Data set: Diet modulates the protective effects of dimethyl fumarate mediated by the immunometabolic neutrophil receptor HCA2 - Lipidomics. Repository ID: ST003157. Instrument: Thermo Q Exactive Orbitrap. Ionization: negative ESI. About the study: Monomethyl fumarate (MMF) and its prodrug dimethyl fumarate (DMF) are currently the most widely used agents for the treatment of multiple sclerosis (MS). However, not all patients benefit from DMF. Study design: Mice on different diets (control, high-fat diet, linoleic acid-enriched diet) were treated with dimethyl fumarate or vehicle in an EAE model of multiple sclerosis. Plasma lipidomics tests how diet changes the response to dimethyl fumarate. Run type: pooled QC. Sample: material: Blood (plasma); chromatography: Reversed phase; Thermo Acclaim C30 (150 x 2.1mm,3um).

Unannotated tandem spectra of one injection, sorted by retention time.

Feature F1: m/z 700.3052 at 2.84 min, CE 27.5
> 15 %: m/z 91.9732 / 91.9795 / 120.8315 / 151.8366 / 262.8263

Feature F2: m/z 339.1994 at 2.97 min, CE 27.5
≤ 15 %: m/z 91.9752 / 183.0130
> 15 %: m/z 339.2000

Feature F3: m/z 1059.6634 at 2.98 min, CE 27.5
> 15 %: m/z 73.8917 / 84.0056 / 91.9764 / 135.9978 / 255.2332 / 279.2331 / 343.2227 / 410.2456 / 450.1259 / 480.3106 / 504.3148 / 801.2874

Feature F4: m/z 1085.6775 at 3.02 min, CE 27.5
≤ 15 %: m/z 117.9960 / 281.2489 / 854.3414
> 15 %: m/z 91.9738 / 224.0706 / 255.2335 / 305.2487 / 480.3102 / 530.3256

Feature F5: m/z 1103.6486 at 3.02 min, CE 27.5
≤ 15 %: m/z 217.2578 / 243.0124 / 255.2325 / 259.3182 / 399.1424 / 480.3099 / 578.7419 / 879.0187
> 15 %: m/z 91.9751 / 112.9871

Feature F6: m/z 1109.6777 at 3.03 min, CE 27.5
> 15 %: m/z 91.9763 / 147.0742 / 211.9363 / 218.2230 / 226.9657 / 255.2322 / 323.7791 / 329.2490 / 379.9926 / 480.3119 / 489.4180 / 495.5515 / 554.3256

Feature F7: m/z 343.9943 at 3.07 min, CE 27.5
≤ 15 %: m/z 79.0318
> 15 %: m/z 91.9767 / 103.9216 / 158.9637 / 227.9841 / 245.9959 / 249.2890 / 256.0157 / 300.0061 / 343.9965

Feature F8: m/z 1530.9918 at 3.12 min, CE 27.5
≤ 15 %: m/z 224.0697
> 15 %: m/z 255.2332 / 480.3098

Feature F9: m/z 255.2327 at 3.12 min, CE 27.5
≤ 15 %: m/z 91.9742
> 15 %: m/z 255.2335

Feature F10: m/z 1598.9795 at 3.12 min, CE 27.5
≤ 15 %: m/z 132.1195 / 135.6359 / 153.4538 / 175.9131 / 177.9148 / 283.5883 / 371.5494 / 564.2794 / 887.2045 / 1400.4359 / 1555.8656
> 15 %: m/z 112.9872 / 255.2342 / 480.3095 / 1247.4493

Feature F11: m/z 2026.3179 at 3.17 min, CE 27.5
≤ 15 %: m/z 146.5928 / 149.7694 / 154.8419 / 170.3192 / 217.5904 / 359.3220 / 483.9091 / 985.3434 / 1248.1774
> 15 %: m/z 255.2333 / 480.3092

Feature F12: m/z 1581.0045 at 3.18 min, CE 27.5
≤ 15 %: m/z 204.2206
> 15 %: m/z 224.6429 / 248.6788 / 255.2337 / 305.2493 / 480.3105 / 530.3262 / 577.4033 / 850.3263 / 1470.0936

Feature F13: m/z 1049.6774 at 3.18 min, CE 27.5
> 15 %: m/z 79.1110 / 91.9741 / 129.0178 / 139.9353 / 172.9066 / 175.9770 / 223.0437 / 241.9545 / 255.2337 / 480.3104 / 755.9559 / 875.4655

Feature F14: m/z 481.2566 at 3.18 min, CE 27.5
≤ 15 %: m/z 78.9594 / 224.0701 / 225.0737 / 242.0808
> 15 %: m/z 255.2335 / 256.2370

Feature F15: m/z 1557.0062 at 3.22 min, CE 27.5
≤ 15 %: m/z 125.6736 / 224.0713 / 382.6912 / 513.4845 / 574.8247 / 685.2812
> 15 %: m/z 255.2334 / 281.2492 / 480.3101 / 506.3248

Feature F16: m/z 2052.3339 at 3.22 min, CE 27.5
≤ 15 %: m/z 155.3272 / 348.0936 / 481.3111 / 544.9476 / 802.2114
> 15 %: m/z 255.2338 / 281.2488 / 480.3112 / 506.3254

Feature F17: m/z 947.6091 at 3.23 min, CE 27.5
≤ 15 %: m/z 91.9766 / 158.8863 / 196.0388 / 231.9425 / 684.6944 / 833.6031
> 15 %: m/z 255.2333 / 452.2787

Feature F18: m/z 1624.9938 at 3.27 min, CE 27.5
> 15 %: m/z 183.5925 / 190.8261 / 236.4807 / 247.9200 / 352.0068 / 435.4763 / 457.4751 / 836.9018 / 962.4608 / 1091.1277 / 1497.1094

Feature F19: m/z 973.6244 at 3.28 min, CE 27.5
≤ 15 %: m/z 91.9734 / 95.0083 / 196.0378 / 210.1509 / 219.0088 / 244.0281 / 281.2480 / 522.7372 / 765.6328 / 791.3128
> 15 %: m/z 255.2334 / 452.2787

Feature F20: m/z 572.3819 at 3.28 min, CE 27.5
≤ 15 %: m/z 91.9713 / 91.9773 / 224.0695 / 242.0819 / 287.3190 / 512.4372
> 15 %: m/z 287.2865 / 512.3633

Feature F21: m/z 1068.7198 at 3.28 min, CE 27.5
≤ 15 %: m/z 186.1004 / 233.1844 / 323.1434 / 555.6339 / 758.4886
> 15 %: m/z 91.9740 / 224.0698 / 255.2342 / 288.2926 / 464.0908 / 480.3088 / 513.3694

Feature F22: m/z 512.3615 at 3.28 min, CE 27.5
≤ 15 %: m/z 78.9595 / 91.9736 / 152.9973 / 224.0704 / 242.0799 / 255.2331 / 256.2361 / 257.2395 / 287.3192 / 512.3636
> 15 %: m/z 287.2865

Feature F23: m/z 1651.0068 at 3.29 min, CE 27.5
> 15 %: m/z 161.5169 / 194.0482 / 201.6000 / 300.2923 / 344.3459 / 420.4820 / 682.6956 / 911.8536 / 1062.7941 / 1136.8063 / 1155.7356

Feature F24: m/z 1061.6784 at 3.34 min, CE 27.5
≤ 15 %: m/z 73.9746 / 144.1292 / 189.1079 / 224.0694 / 441.9009 / 552.2634 / 610.5811 / 665.4053 / 766.1223
> 15 %: m/z 91.9751 / 255.2332 / 281.2485 / 480.3110 / 506.3258

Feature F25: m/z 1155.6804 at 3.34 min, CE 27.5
≤ 15 %: m/z 91.9778 / 115.1157 / 140.8724 / 183.1717 / 281.2493 / 506.3240
> 15 %: m/z 112.9872

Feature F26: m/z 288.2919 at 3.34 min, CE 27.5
≤ 15 %: m/z 54.4890 / 64.4586 / 66.7492 / 73.3659 / 75.2151 / 83.5954 / 91.9729 / 91.9784 / 100.4869 / 125.5525 / 221.5580
> 15 %: m/z 288.2925

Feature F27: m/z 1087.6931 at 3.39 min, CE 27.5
≤ 15 %: m/z 91.9760 / 92.0766 / 107.0458 / 224.0701 / 302.0020 / 459.6585 / 479.5298 / 506.2599 / 976.3133
> 15 %: m/z 281.2490 / 506.3254

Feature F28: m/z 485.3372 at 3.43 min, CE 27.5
≤ 15 %: m/z 196.0388 / 214.0490 / 485.3363
> 15 %: m/z 288.2928

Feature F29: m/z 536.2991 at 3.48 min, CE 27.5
≤ 15 %: m/z 152.9976 / 222.0187 / 254.0450 / 536.2990
> 15 %: m/z 281.2488

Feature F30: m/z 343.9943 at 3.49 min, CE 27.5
≤ 15 %: m/z 91.9768 / 94.9418 / 104.9297 / 245.9934 / 254.0088
> 15 %: m/z 103.9214 / 158.9637 / 227.9846 / 256.0159 / 300.0053 / 343.9957

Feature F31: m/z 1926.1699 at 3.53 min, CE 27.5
> 15 %: m/z 133.2162 / 136.3118 / 172.2989 / 188.6373 / 200.7810 / 218.7388 / 255.7198 / 262.4397 / 323.5854 / 326.8166 / 358.7799 / 435.9579 / 735.5905 / 845.9173

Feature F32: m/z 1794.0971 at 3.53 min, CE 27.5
> 15 %: m/z 171.1362 / 175.6734 / 185.6033 / 187.8900 / 202.4329 / 252.6419 / 259.3697 / 265.0713 / 368.4990 / 1696.0441

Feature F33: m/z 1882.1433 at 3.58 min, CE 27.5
> 15 %: m/z 142.5856 / 163.6156 / 163.8432 / 167.5798 / 197.2556 / 644.8919 / 774.4389 / 1086.4996 / 1104.9232 / 1402.4241

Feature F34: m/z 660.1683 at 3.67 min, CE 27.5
≤ 15 %: m/z 66.9099 / 91.9744 / 111.0098 / 118.1050
> 15 %: m/z 511.1582 / 526.1819 / 570.1711 / 602.1627

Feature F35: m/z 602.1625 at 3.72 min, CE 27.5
> 15 %: m/z 71.9069 / 91.9730 / 91.9785 / 160.8098 / 284.2668 / 508.6029

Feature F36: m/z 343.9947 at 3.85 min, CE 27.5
≤ 15 %: m/z 107.0575
> 15 %: m/z 91.9771 / 103.9214 / 104.9292 / 157.1872 / 158.9636 / 194.8793 / 227.9836 / 245.9949 / 256.0161 / 300.0048 / 343.9959

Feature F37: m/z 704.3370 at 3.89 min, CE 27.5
> 15 %: m/z 71.0268 / 77.9613 / 91.9771 / 112.9872 / 188.9877 / 201.1289 / 656.4789

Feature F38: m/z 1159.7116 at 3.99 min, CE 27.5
≤ 15 %: m/z 283.2643 / 508.3425
> 15 %: m/z 91.9762 / 112.9872

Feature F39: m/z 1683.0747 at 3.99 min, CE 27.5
≤ 15 %: m/z 138.8053 / 146.9453 / 182.8315 / 230.6559
> 15 %: m/z 283.2648 / 508.3409

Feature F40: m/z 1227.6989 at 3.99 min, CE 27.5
≤ 15 %: m/z 91.9708 / 283.2647 / 306.1326 / 486.5768
> 15 %: m/z 91.9771 / 112.9871

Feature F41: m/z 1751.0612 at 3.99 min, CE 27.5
> 15 %: m/z 122.4213 / 180.9735 / 283.2654 / 488.8667 / 494.0834 / 508.3393 / 594.1496 / 1367.1259

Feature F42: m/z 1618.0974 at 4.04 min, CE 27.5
≤ 15 %: m/z 113.5343 / 117.2827 / 121.0882 / 176.1282 / 200.7602 / 255.8394 / 341.8693 / 725.6162
> 15 %: m/z 283.2643 / 284.2676 / 285.2696 / 508.3405 / 509.3442 / 510.3466

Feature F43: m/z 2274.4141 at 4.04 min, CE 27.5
> 15 %: m/z 283.2657 / 306.6887 / 414.3420 / 508.3431 / 779.8395 / 908.6666 / 1342.8644

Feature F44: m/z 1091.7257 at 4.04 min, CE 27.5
≤ 15 %: m/z 91.9779 / 224.0703 / 242.0807
> 15 %: m/z 283.2645 / 508.3413

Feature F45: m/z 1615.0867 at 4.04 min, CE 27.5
≤ 15 %: m/z 224.0704
> 15 %: m/z 283.2644 / 508.3411

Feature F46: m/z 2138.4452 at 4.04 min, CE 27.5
≤ 15 %: m/z 224.0694 / 284.2680 / 509.3449 / 568.3621
> 15 %: m/z 283.2644 / 508.3415

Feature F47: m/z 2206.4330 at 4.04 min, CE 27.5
≤ 15 %: m/z 155.7193 / 222.3383 / 265.5257 / 509.3445 / 649.9049 / 870.8159 / 1468.1084 / 1761.9406
> 15 %: m/z 283.2646 / 508.3417

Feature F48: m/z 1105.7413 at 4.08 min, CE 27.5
> 15 %: m/z 91.9739 / 94.1163 / 138.8967 / 156.1943 / 264.9525 / 283.2639 / 508.3439 / 935.7047

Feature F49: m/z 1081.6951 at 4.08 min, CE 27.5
≤ 15 %: m/z 74.9952 / 95.9732 / 107.8769 / 107.9930
> 15 %: m/z 91.9757 / 159.9273 / 283.2641 / 501.4978 / 508.3408 / 609.2112

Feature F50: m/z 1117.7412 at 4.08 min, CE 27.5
≤ 15 %: m/z 224.0690 / 258.7278 / 509.5584 / 683.7366 / 976.0256
> 15 %: m/z 91.9760 / 283.2646 / 309.2803 / 508.3412 / 534.3578

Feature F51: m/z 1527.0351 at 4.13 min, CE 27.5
> 15 %: m/z 131.7229 / 157.7597 / 221.4503 / 283.2630 / 326.3746 / 335.5561 / 409.9145 / 480.3102 / 589.5596 / 607.5425 / 692.4472 / 734.7842 / 967.4925

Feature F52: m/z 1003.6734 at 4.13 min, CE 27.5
≤ 15 %: m/z 196.0389 / 214.0495 / 271.9644
> 15 %: m/z 91.9774 / 283.2644 / 480.3107

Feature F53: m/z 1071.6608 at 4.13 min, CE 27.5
≤ 15 %: m/z 85.0010 / 179.0962 / 196.0392 / 255.8913 / 360.8330 / 489.9572 / 539.6745 / 699.4314 / 797.8773 / 955.8954
> 15 %: m/z 91.9713 / 91.9776 / 283.2645 / 480.3117

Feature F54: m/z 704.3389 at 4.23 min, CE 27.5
> 15 %: m/z 52.3178 / 53.3627 / 58.0731 / 60.6561 / 71.5316 / 82.6552 / 91.9771 / 154.7724 / 177.3156 / 216.7154 / 223.2912 / 465.6173 / 615.7686

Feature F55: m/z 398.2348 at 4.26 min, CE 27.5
≤ 15 %: m/z 91.9734 / 127.0812
> 15 %: m/z 398.2338

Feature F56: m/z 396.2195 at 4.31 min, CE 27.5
≤ 15 %: m/z 79.8703 / 91.9727 / 91.9777 / 110.0390 / 389.8999
> 15 %: m/z 396.2184

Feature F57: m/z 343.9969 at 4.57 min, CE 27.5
≤ 15 %: m/z 77.8728 / 85.8740 / 207.0620 / 245.9946
> 15 %: m/z 91.9732 / 103.9213 / 158.9636 / 227.9850 / 256.0151 / 300.0053 / 343.9965

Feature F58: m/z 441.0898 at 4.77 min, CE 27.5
≤ 15 %: m/z 63.0072 / 87.0179 / 91.9776 / 251.0234 / 281.1447 / 397.2007
> 15 %: m/z 441.0879

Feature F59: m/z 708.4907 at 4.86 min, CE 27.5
≤ 15 %: m/z 91.9717 / 122.0169 / 457.7952
> 15 %: m/z 91.9771 / 708.4868

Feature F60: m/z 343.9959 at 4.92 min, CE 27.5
≤ 15 %: m/z 56.9976 / 91.9759 / 94.0178 / 104.9293 / 317.1351
> 15 %: m/z 103.9220 / 227.9851 / 256.0170 / 300.0044 / 343.9951

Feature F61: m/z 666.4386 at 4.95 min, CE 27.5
≤ 15 %: m/z 54.0319 / 65.8866 / 91.9728 / 171.1409 / 208.8655 / 240.1694 / 297.2398 / 407.7416 / 522.3091 / 539.1065 / 560.5505
> 15 %: m/z 199.1712

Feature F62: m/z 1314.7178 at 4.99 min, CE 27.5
> 15 %: m/z 91.9745 / 306.0844 / 427.3636 / 430.6541 / 482.8086 / 665.0911 / 740.5408 / 1023.0212 / 1314.6997

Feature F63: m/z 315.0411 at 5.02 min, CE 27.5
≤ 15 %: m/z 54.9940 / 58.9448 / 78.0724 / 91.9768 / 240.0963 / 271.0512 / 289.0626
> 15 %: m/z 315.0418

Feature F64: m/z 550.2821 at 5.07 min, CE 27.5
≤ 15 %: m/z 61.9882 / 91.9729 / 91.9784 / 96.9609 / 465.2364
> 15 %: m/z 465.3044 / 550.2832

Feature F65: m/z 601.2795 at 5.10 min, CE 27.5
≤ 15 %: m/z 91.9767 / 139.9509 / 237.7586 / 339.0638 / 342.3126
> 15 %: m/z 465.3039

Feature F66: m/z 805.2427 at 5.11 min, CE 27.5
≤ 15 %: m/z 83.9677 / 112.9876 / 267.7486 / 302.0363 / 425.6709
> 15 %: m/z 91.9728 / 465.3044 / 533.2936

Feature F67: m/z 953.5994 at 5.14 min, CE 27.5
≤ 15 %: m/z 80.0035 / 368.0359 / 437.9792
> 15 %: m/z 91.9758 / 429.9169 / 430.3442 / 465.3074 / 657.9969 / 953.5988

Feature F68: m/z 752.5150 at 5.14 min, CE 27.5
≤ 15 %: m/z 52.5047 / 80.3169 / 83.8140 / 91.6530 / 96.7123 / 109.9227
> 15 %: m/z 91.9730 / 752.5136

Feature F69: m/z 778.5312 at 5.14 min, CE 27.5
≤ 15 %: m/z 56.9550
> 15 %: m/z 55.9607 / 91.9769 / 96.9304 / 240.9952 / 356.1454 / 489.0176 / 778.5312

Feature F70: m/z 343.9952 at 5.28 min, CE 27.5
≤ 15 %: m/z 91.9733 / 126.8760 / 271.7152
> 15 %: m/z 103.9211 / 227.9850 / 245.9952 / 256.0158 / 300.0052 / 343.9954

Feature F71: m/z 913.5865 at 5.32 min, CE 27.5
≤ 15 %: m/z 70.9444 / 78.9606 / 344.2614 / 392.9481 / 395.4837 / 510.7311 / 771.9212
> 15 %: m/z 91.9742 / 257.1541 / 605.3883 / 902.2189 / 913.5859

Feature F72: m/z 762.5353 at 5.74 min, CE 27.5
≤ 15 %: m/z 146.8303 / 146.8438 / 168.8893 / 306.2957 / 487.7534 / 577.1312
> 15 %: m/z 91.9754 / 762.5359

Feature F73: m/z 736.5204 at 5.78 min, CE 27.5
≤ 15 %: m/z 81.8341 / 81.8395 / 91.9727
> 15 %: m/z 736.5198

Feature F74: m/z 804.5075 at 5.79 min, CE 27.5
≤ 15 %: m/z 91.9738 / 113.0260
> 15 %: m/z 736.5203
